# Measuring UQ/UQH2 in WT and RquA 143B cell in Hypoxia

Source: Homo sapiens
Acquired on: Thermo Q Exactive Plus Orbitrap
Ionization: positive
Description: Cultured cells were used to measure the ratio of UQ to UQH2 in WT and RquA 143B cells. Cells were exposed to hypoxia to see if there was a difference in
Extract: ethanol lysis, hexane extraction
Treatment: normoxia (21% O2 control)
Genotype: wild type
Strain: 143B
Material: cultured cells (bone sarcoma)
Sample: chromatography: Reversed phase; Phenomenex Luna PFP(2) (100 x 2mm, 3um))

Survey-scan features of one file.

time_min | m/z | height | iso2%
0.72 | 874.555 | 6.3e4 | -
0.72 | 898.540 | 6.2e4 | -
0.72 | 777.077 | 6.1e4 | -
0.72 | 810.085 | 5.2e4 | -
0.72 | 805.043 | 5.0e4 | -
0.72 | 641.943 | 1.1e5 | -
0.72 | 803.554 | 8.2e4 | -
0.72 | 677.374 | 6.9e4 | -
0.72 | 897.551 | 6.4e4 | -
0.72 | 769.056 | 5.3e4 | -
0.72 | 723.499 | 5.1e4 | -
0.72 | 753.952 | 5.1e4 | -
0.72 | 962.533 | 4.7e4 | -
0.72 | 879.551 | 1.2e5 | -
0.72 | 616.818 | 6.4e4 | -
0.72 | 952.544 | 6.2e4 | -
0.72 | 643.938 | 4.4e4 | -
0.72 | 851.068 | 4.4e4 | -
0.72 | 607.966 | 1.5e5 | -
0.72 | 709.931 | 9.3e4 | -
0.72 | 890.562 | 7.9e4 | -
0.72 | 845.903 | 7.6e4 | -
0.72 | 777.920 | 7.3e4 | -
0.72 | 947.534 | 7.2e4 | -
0.73 | 884.560 | 1.1e5 | -
0.73 | 743.938 | 8.9e4 | -
0.73 | 685.963 | 6.6e4 | -
0.73 | 720.951 | 6.3e4 | -
0.73 | 913.887 | 5.9e4 | -
0.73 | 750.792 | 5.9e4 | -
0.73 | 947.895 | 5.9e4 | -
0.73 | 871.545 | 5.5e4 | -
0.73 | 752.789 | 5.5e4 | -
0.73 | 637.966 | 5.0e4 | -
0.73 | 656.991 | 4.5e4 | -
0.73 | 675.953 | 1.2e5 | -
0.73 | 903.648 | 1.1e5 | -
0.73 | 910.521 | 9.5e4 | -
0.73 | 879.913 | 8.6e4 | -
0.73 | 886.580 | 8.1e4 | -
